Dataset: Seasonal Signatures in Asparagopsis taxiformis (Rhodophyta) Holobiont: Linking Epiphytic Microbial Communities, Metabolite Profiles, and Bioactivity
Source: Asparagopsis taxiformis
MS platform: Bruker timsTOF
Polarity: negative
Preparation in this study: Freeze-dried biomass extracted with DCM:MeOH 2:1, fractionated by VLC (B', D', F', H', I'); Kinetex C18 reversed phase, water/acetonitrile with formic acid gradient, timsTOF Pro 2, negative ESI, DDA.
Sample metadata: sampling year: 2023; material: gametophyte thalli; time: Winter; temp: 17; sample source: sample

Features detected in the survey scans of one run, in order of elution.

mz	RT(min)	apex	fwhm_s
402.859	6.53	3.8e3	8
586.583	6.53	3.7e3	9
684.504	6.53	2.9e3	10
531.890	6.55	4.9e3	7
459.945	6.55	3.8e3	16
455.950	6.55	3.7e3	14
588.737	6.55	1.7e3	5
432.758	6.55	1.4e3	17
590.735	6.57	2.6e3	5
412.750	6.59	4.6e3	38
446.810	6.59	4.1e3	7
414.748	6.59	3.9e3	44
444.812	6.59	3.4e3	10
271.229	6.59	2.6e3	5
410.752	6.59	1.7e3	29
494.674	6.62	2.8e3	47
416.746	6.62	1.5e3	27
656.663	6.64	5.5e3	9
425.159	6.64	5.5e3	7
145.051	6.64	5.2e3	7
658.661	6.64	5.0e3	9
431.172	6.64	3.8e3	7
466.679	6.64	3.7e3	38
297.154	6.64	3.4e3	9
654.664	6.64	2.9e3	14
660.660	6.64	2.8e3	10
465.093	6.64	2.7e3	8
385.167	6.64	2.6e3	7
535.904	6.67	4.8e3	8
467.091	6.67	2.8e3	7
487.075	6.67	2.6e3	6
820.436	6.67	1.6e3	8
822.433	6.67	1.6e3	7
484.591	6.69	5.3e3	15
404.664	6.69	5.1e3	16
684.519	6.69	4.7e3	10
682.519	6.69	3.7e3	8
686.517	6.69	3.5e3	8
537.902	6.69	2.4e3	7
814.464	6.69	1.9e3	5
348.754	6.69	1.8e3	10
768.439	6.69	1.7e3	9
778.407	6.71	4.5e3	6
496.672	6.71	2.3e3	45
118.913	6.71	1.4e3	17
430.760	6.71	1.3e3	15
420.849	6.73	2.6e3	19
804.441	6.73	1.7e3	6
806.439	6.73	1.7e3	6
552.716	6.73	1.7e3	5
782.432	6.73	1.3e3	4
270.943	6.73	1.3e3	11
786.431	6.74	5.2e3	9
788.428	6.74	5.2e3	9
784.433	6.74	3.7e3	7
790.425	6.74	3.3e3	9
554.714	6.74	2.7e3	6
310.878	6.74	1.7e3	60
291.201	6.76	5.1e3	13
356.917	6.76	2.4e3	13
335.223	6.79	4.4e3	11
458.810	6.79	3.1e3	8
422.846	6.79	2.7e3	18
560.759	6.79	2.5e3	17
274.822	6.79	2.3e3	13
530.677	6.79	2.2e3	13
692.525	6.79	1.7e3	9
360.754	6.79	1.3e3	8
366.747	6.81	5.3e3	12
568.747	6.81	5.0e3	9
386.756	6.81	4.9e3	10
364.749	6.81	4.7e3	14
570.745	6.81	4.5e3	9
380.762	6.81	4.4e3	12
284.823	6.81	4.3e3	10
268.827	6.81	4.0e3	12
406.740	6.81	3.8e3	10
566.751	6.81	3.6e3	10
404.743	6.81	3.4e3	10
642.509	6.81	3.4e3	12
204.914	6.81	3.4e3	123
362.751	6.81	3.4e3	10
362.888	6.81	3.3e3	6
562.758	6.81	3.3e3	10
564.755	6.81	3.0e3	9
282.825	6.81	2.8e3	9
322.758	6.81	2.3e3	58
644.508	6.81	2.3e3	8
320.760	6.81	2.2e3	8
294.762	6.81	2.1e3	12
286.821	6.81	2.0e3	9
292.765	6.81	1.6e3	8
532.674	6.81	1.5e3	8
316.744	6.81	1.2e3	7
564.712	6.85	5.2e3	10
653.570	6.85	4.7e3	6
446.810	6.85	4.5e3	9
501.726	6.85	4.5e3	6
654.650	6.85	4.4e3	10
594.965	6.85	4.3e3	6
